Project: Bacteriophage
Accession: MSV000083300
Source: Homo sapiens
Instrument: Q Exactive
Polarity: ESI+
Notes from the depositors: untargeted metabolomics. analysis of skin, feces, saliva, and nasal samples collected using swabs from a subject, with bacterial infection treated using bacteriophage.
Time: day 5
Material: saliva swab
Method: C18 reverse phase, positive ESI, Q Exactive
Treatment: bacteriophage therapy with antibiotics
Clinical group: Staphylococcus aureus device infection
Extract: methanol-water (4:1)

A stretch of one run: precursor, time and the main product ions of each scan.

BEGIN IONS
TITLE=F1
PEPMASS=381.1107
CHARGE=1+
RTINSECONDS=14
180.9042 36
190.1049 24
278.9527 45
283.0069 63
296.8761 37
301.0186 74
352.8035 100
357.8866 75
375.8961 42
376.8959 48
END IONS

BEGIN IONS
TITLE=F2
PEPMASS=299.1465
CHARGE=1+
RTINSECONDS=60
84.0808 4
87.0441 5
241.1057 5
245.1284 7
245.2255 3
263.1383 7
263.1779 7
281.1349 10
281.1855 9
299.1481 100
END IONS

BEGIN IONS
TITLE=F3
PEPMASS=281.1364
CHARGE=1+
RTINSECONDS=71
67.0148 6
70.0653 12
84.0810 6
87.0441 20
147.0915 8
263.1287 8
263.1773 10
281.1380 100
END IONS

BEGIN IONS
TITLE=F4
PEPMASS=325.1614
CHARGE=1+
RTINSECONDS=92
84.0808 6
142.8940 7
181.0496 12
307.1504 11
325.1630 100
END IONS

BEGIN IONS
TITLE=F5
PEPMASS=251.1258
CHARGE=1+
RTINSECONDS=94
58.0526 3
107.0864 4
232.9276 5
251.1251 100
END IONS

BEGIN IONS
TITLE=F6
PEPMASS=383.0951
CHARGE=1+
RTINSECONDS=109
61.0426 5
75.0372 5
105.9302 6
232.2247 6
383.0933 100
END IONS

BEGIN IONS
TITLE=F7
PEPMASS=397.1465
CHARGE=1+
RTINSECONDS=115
70.0653 6
176.9306 4
234.0870 14
235.0946 12
280.1664 8
295.2235 4
380.1742 4
397.1459 100
END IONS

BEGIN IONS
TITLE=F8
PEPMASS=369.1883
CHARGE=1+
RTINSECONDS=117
70.0533 4
70.0656 12
246.1645 5
309.1797 5
369.1892 100
END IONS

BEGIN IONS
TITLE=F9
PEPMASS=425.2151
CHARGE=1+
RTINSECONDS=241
59.0496 75
71.0495 100
81.0701 67
93.0699 59
95.0856 79
99.0440 60
107.0856 82
109.1011 58
149.0602 58
407.3333 57
END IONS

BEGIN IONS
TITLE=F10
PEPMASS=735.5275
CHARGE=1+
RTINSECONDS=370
89.0599 19
95.0860 7
101.1367 6
133.0860 8
141.9301 7
149.0602 10
324.2496 7
600.3874 7
691.4833 9
735.5232 100
END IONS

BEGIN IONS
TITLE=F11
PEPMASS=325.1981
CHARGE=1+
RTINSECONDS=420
55.0547 5
57.0703 6
69.0703 8
83.0857 10
95.0856 10
97.1013 8
109.1011 5
133.1010 8
284.2958 6
325.1985 100
END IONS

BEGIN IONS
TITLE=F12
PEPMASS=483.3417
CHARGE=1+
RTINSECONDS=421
59.0496 10
71.0860 8
81.0701 11
83.0856 7
95.0855 9
97.1011 9
125.0960 6
167.1067 9
209.1186 8
483.3432 100
END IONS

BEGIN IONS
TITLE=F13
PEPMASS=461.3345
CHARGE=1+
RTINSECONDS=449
56.9632 7
77.0825 7
303.2294 25
359.2628 7
461.3381 100
END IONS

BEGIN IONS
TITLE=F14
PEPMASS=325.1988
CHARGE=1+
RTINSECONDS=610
64.9776 6
204.1305 5
325.1984 100
END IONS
